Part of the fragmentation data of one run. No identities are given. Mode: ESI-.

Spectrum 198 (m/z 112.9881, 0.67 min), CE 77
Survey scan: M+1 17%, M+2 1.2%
# Product m/z	Abund %
40.0193	2
41.0033	100
68.9958	75
84.9932	31
112.9884	58

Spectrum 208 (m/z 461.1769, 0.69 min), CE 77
# Product m/z	Abund %
59.0139	100
61.9884	4
371.1455	2
401.1550	1

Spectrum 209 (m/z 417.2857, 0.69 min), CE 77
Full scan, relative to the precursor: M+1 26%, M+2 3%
# Product m/z	Abund %
59.0139	100
61.9884	9
146.9662	4
374.2436	1

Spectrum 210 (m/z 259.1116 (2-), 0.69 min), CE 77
# Product m/z	Abund %
61.9884	1
79.9574	27
80.9653	1
95.9523	4
96.9601	100
216.0794	7
244.0739	2
259.1120	42
365.2356	1
421.2631	18
422.2662	3

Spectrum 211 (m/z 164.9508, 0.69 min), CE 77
# Product m/z	Abund %
59.9673	6
74.9908	28
75.9622	9
91.0221	5
93.0013	9
149.0096	100

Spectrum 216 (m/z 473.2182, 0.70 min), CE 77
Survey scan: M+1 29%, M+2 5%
# Product m/z	Abund %
59.0139	100

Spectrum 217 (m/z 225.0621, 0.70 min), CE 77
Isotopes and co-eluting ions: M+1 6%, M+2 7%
# Product m/z	Abund %
59.0139	55
59.9673	7
61.9885	5
74.9908	20
75.9623	11
76.0790	1
76.9700	10
79.9573	1
93.0014	6
96.9604	2
116.9472	5
149.0097	4
150.9889	4
151.9242	6
152.9683	15
153.9397	3
154.9475	1
165.0412	6
178.9293	3
183.0799	1
192.0523	2
192.9962	1
207.1381	1
208.9765	100
209.9769	2

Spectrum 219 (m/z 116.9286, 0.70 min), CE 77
# Product m/z	Abund %
59.0139	1
99.9259	32
100.9260	2
116.9287	100

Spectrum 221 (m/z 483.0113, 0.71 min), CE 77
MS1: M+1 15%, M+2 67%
# Product m/z	Abund %
59.0139	100
61.9884	12
62.9643	3
96.9605	2
158.9774	4
174.0573	1
261.0685	1
322.1711	3
354.1542	1
393.1862	1
393.2198	45
393.2529	1
404.9772	3
423.2305	9
466.9926	1

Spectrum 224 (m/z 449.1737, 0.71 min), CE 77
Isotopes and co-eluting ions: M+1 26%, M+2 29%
# Product m/z	Abund %
59.0139	5
61.9884	100
62.9854	2
171.1390	20
255.2331	6
283.2643	1

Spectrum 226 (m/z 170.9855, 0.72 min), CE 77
# Product m/z	Abund %
126.9958	100
170.9856	71

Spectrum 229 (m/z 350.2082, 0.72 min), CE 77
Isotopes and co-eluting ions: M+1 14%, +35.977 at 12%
# Product m/z	Abund %
59.0139	1
61.9883	3
78.9591	100
79.9575	2
80.9653	1
96.9696	1
218.0979	2
223.1105	6
224.1140	6
254.2214	3
255.2331	37
271.9930	1
306.9077	1

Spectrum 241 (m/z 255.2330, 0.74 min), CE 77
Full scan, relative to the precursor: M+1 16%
# Product m/z	Abund %
255.2330	100

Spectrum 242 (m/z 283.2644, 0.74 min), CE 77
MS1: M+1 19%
# Product m/z	Abund %
283.2644	100

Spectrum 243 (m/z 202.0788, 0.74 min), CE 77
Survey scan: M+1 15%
# Product m/z	Abund %
59.0139	100
61.9884	37
90.0765	16
136.9397	15
158.9775	50

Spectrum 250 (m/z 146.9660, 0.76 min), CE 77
# Product m/z	Abund %
45.9935	3
61.9884	100
146.9661	2

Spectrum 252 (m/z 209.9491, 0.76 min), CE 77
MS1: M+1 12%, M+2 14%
# Product m/z	Abund %
61.9884	100
209.9491	29

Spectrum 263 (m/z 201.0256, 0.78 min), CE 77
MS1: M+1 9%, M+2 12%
# Product m/z	Abund %
59.0139	100
61.9884	4
99.9259	2
116.9285	5
119.0171	1
121.0296	1
126.9958	2
157.0061	3
157.0358	7
159.0149	2
201.0256	9

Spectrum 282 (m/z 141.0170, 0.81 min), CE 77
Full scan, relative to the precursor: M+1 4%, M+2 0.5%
# Product m/z	Abund %
59.0139	100
141.0170	1

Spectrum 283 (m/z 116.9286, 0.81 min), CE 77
# Product m/z	Abund %
59.0139	2
73.0296	1
99.9258	30
100.9260	1
116.9286	100

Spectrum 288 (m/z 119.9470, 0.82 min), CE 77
# Product m/z	Abund %
45.9935	4
61.9884	44
72.0092	1
79.9574	100
89.9656	3
119.9473	3

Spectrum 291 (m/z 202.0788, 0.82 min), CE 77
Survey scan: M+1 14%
# Product m/z	Abund %
47.9343	2
50.9558	2
55.9325	2
56.9336	2
59.0140	8
79.9572	2
82.0415	2
86.9339	2
111.9133	2
121.0298	7
125.8984	2
141.8185	2
158.9774	100
159.9809	2
160.9571	3

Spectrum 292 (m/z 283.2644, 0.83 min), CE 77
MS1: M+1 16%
# Product m/z	Abund %
283.2242	1
283.2321	1
283.2644	100
283.3058	1

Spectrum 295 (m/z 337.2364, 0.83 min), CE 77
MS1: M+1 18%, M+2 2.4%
# Product m/z	Abund %
59.0139	21
61.9884	2
79.9574	4
80.9653	1
95.0139	2
96.9602	5
123.0089	2
153.0196	5
157.1235	2
167.0346	2
168.0066	2
183.0300	8
232.9764	2
241.2166	1
254.9070	3
255.2331	100
256.2363	2
307.0132	17
308.0165	1
337.2365	4

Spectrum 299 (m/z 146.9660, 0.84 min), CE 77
# Product m/z	Abund %
45.9935	3
61.9884	100
146.9660	1

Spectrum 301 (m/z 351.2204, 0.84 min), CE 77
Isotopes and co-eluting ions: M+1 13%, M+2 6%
# Product m/z	Abund %
61.9883	2
96.9602	1
255.2330	100
256.2363	2

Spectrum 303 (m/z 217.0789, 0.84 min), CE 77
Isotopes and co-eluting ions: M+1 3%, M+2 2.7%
# Product m/z	Abund %
59.0138	26
61.9884	3
79.9574	2
80.9652	4
106.0775	1
135.0455	4
135.0759	100
174.9927	6

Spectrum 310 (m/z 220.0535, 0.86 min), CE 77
# Product m/z	Abund %
61.9883	100
79.9574	1
101.9809	6
135.0759	16

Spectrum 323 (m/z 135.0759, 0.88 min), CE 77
# Product m/z	Abund %
89.0429	2
90.0829	1
106.0777	3
109.9421	1
135.0760	100

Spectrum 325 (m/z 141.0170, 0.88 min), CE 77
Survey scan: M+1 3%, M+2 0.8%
# Product m/z	Abund %
59.0139	100

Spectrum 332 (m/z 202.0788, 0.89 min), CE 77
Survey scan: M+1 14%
# Product m/z	Abund %
59.0140	6
117.9296	2
121.0302	2
135.0760	2
153.9299	2
158.9774	100
159.9811	3

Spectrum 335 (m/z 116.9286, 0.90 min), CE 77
# Product m/z	Abund %
59.0139	1
99.9258	30
100.9258	1
116.9286	100

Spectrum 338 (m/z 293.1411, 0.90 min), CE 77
# Product m/z	Abund %
59.0138	2
61.9884	2
91.0399	2
106.0775	1
129.0558	2
135.0759	100
174.9924	2
175.0684	6
189.0476	1
190.0553	1
214.9143	1
220.1471	5
221.1547	7
232.9254	2
236.1055	6
274.8809	3
293.1415	2

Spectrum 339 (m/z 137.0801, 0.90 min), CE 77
# Product m/z	Abund %
41.9985	3
61.9884	12
76.9701	12
77.9655	6
78.9591	5
79.9574	15
93.0346	20
94.9807	25
99.9260	4
108.0218	4
110.9454	7
111.9376	76
132.8777	3
137.0802	100

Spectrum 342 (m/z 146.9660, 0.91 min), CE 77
# Product m/z	Abund %
45.9935	3
61.9884	100
146.9661	1

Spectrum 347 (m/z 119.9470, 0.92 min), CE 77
# Product m/z	Abund %
45.9935	5
61.9884	53
79.9574	100
89.9656	4
119.9473	3

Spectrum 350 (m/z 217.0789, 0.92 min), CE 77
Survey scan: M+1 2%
# Product m/z	Abund %
59.0139	11
61.9884	1
79.9573	1
80.9652	1
91.0401	2
135.0760	100
174.9926	2

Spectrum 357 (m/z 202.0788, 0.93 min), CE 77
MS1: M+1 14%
# Product m/z	Abund %
45.9317	4
49.9934	3
59.0140	4
68.9771	4
70.0342	4
78.0549	4
158.9775	100

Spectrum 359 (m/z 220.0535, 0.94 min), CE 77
# Product m/z	Abund %
61.9884	100
101.9809	8
116.9680	2
135.0760	19
220.0534	1

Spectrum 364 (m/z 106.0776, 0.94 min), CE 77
# Product m/z	Abund %
44.0595	1
48.9663	1
59.9966	13
76.9440	1
106.0776	100

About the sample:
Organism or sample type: Mus musculus
MS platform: Thermo orbitrap exploris 240
Genotype: MBC knockout
Material: differentiated brown adipocytes
Time: 24 h
Treatment: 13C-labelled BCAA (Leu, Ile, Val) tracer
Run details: Cell; chromatography: HILIC; ACQUITY UPLC BEH Amide (100 × 2.1mm, 1.7um)
Title: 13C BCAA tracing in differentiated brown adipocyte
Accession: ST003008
